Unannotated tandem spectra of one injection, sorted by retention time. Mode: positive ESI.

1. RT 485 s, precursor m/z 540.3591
• 104.113/0.21
• 135.005/0.14
• 144.076/0.19
• 200.952/0.48
• 202.081/0.12
• 250.079/0.12
• 265.962/0.13
• 269.950/0.12
• 288.926/0.15
• 311.291/0.14
• 336.936/0.22
• 356.906/0.12
• 411.221/0.16
• 429.240/0.15
• 477.062/0.15
• 479.272/0.13
• 480.210/0.16
• 498.506/0.15
• 498.594/0.14
• 501.327/0.13
• 538.431/0.21
• 540.357/1.00

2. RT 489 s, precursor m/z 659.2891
• 123.085/0.13
• 158.966/0.13
• 167.079/0.13
• 173.132/0.11
• 174.131/0.16
• 223.094/0.12
• 226.956/0.17
• 265.962/0.10
• 287.194/0.09
• 329.211/0.10
• 365.127/0.09
• 404.357/0.09
• 450.319/0.10
• 454.896/0.08
• 494.307/0.07
• 496.256/0.07
• 586.265/0.08
• 601.630/0.12
• 650.724/0.12
• 655.918/0.09
• 657.407/0.09
• 659.283/1.00

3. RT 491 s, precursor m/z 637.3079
• 135.005/0.13
• 158.968/0.39
• 168.939/0.12
• 226.955/0.31
• 239.044/0.11
• 294.935/0.11
• 306.942/0.11
• 362.926/0.11
• 363.229/0.13
• 370.202/0.11
• 393.087/0.46
• 432.218/0.10
• 470.137/0.12
• 497.853/0.13
• 525.180/0.20
• 526.187/0.16
• 572.993/0.11
• 581.243/1.00
• 582.249/0.45
• 583.275/0.14
• 634.424/0.10
• 637.310/0.19

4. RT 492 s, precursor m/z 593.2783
• 200.951/0.11
• 209.121/0.11
• 226.952/0.09
• 246.945/0.10
• 261.017/0.08
• 284.942/0.09
• 293.133/0.07
• 304.899/0.08
• 349.307/0.09
• 363.239/0.09
• 447.229/0.08
• 453.370/0.08
• 470.841/0.08
• 520.231/0.10
• 533.262/0.08
• 534.244/0.10
• 575.258/0.07
• 590.257/0.09
• 591.239/0.08
• 591.297/0.08
• 591.394/0.09
• 593.275/1.00

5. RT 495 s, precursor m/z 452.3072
• 200.961/0.05
• 205.090/0.11
• 207.101/0.24
• 280.883/0.08
• 324.854/0.11
• 331.198/0.12
• 349.257/0.18
• 381.271/0.10
• 399.320/0.14
• 415.265/0.17
• 418.332/0.14
• 450.748/0.23
• 452.302/1.00

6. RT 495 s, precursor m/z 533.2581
• 158.968/0.08
• 226.952/0.15
• 239.157/0.09
• 262.921/0.13
• 263.122/0.10
• 278.175/0.07
• 289.172/0.09
• 474.301/0.07
• 476.212/0.08
• 477.229/0.07
• 487.241/0.07
• 490.271/0.09
• 500.197/0.10
• 505.257/0.14
• 506.289/0.07
• 515.245/0.71
• 516.245/0.37
• 517.238/0.11
• 530.376/0.09
• 531.358/0.07
• 531.390/0.07
• 533.251/1.00

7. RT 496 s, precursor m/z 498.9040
• 158.963/0.15
• 226.094/0.14
• 226.951/1.00
• 228.957/0.13
• 244.953/0.12
• 294.933/0.11
• 295.149/0.13
• 301.216/0.16
• 343.096/0.22
• 362.926/0.19
• 365.231/0.13
• 419.131/0.17
• 429.255/0.13
• 430.277/0.16
• 431.173/0.32
• 433.301/0.17
• 448.870/0.15
• 456.304/0.19
• 496.546/0.13
• 497.273/0.15
• 497.312/0.16
• 497.375/0.11

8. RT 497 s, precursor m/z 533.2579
• 235.118/0.06
• 237.146/0.06
• 246.105/0.06
• 262.928/0.06
• 431.230/0.06
• 461.265/0.06
• 473.297/0.10
• 474.309/0.06
• 488.252/0.06
• 490.280/0.08
• 501.300/0.06
• 505.250/0.07
• 506.269/0.07
• 514.235/0.07
• 515.240/0.60
• 516.244/0.27
• 516.303/0.06
• 517.243/0.13
• 518.241/0.07
• 530.365/0.06
• 531.235/0.26
• 533.256/1.00

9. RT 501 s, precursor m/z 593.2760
• 123.944/0.15
• 133.089/0.13
• 200.956/0.15
• 200.978/0.12
• 226.954/0.14
• 235.139/0.14
• 237.157/0.13
• 259.943/0.13
• 303.228/0.17
• 325.138/0.11
• 327.179/0.10
• 327.226/0.11
• 329.256/0.15
• 331.220/0.10
• 341.288/0.13
• 347.196/0.12
• 458.347/0.13
• 503.247/0.14
• 503.314/0.11
• 572.533/0.11
• 573.458/0.12
• 593.274/1.00

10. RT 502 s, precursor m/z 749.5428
• 182.041/0.21
• 200.950/0.34
• 226.956/0.16
• 306.268/0.22
• 336.915/0.14
• 337.176/0.23
• 343.882/0.19
• 351.034/0.24
• 402.949/0.22
• 409.169/0.19
• 430.927/0.20
• 474.842/0.14
• 543.131/0.19
• 544.881/0.17
• 590.361/0.15
• 594.833/0.14
• 618.805/0.17
• 623.249/0.15
• 670.935/0.15
• 684.399/0.15
• 713.063/0.21
• 749.535/1.00

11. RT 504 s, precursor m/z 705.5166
• 158.965/0.42
• 165.157/0.24
• 173.081/0.34
• 200.949/0.22
• 226.951/1.00
• 227.950/0.26
• 276.932/0.25
• 327.217/0.35
• 362.925/0.75
• 363.029/0.31
• 397.334/0.26
• 430.922/0.41
• 437.196/0.24
• 453.177/0.24
• 481.177/0.32
• 499.171/0.27
• 499.188/0.26
• 499.909/0.28
• 500.180/0.22
• 571.853/0.29
• 573.167/0.22
• 646.874/0.22

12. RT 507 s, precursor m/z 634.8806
• 104.104/0.10
• 158.965/0.16
• 226.952/1.00
• 227.960/0.11
• 277.152/0.14
• 289.157/0.07
• 294.930/0.10
• 294.959/0.10
• 301.205/0.09
• 305.142/0.10
• 328.835/0.10
• 329.290/0.07
• 333.206/0.06
• 351.259/0.11
• 358.272/0.12
• 362.924/0.10
• 362.996/0.12
• 405.286/0.09
• 417.257/0.12
• 475.364/0.10
• 553.253/0.09
• 632.441/0.12

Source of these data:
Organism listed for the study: Scleractinia
Instrument: maXis
Preparation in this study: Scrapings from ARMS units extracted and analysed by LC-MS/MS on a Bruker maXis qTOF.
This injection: method: maXis qTOF LC-MS; material: ARMS unit scrapings; setting: coral reef with pH gradient, Papua New Guinea
Project: Papua New Guinea pH gradient ARMS
MassIVE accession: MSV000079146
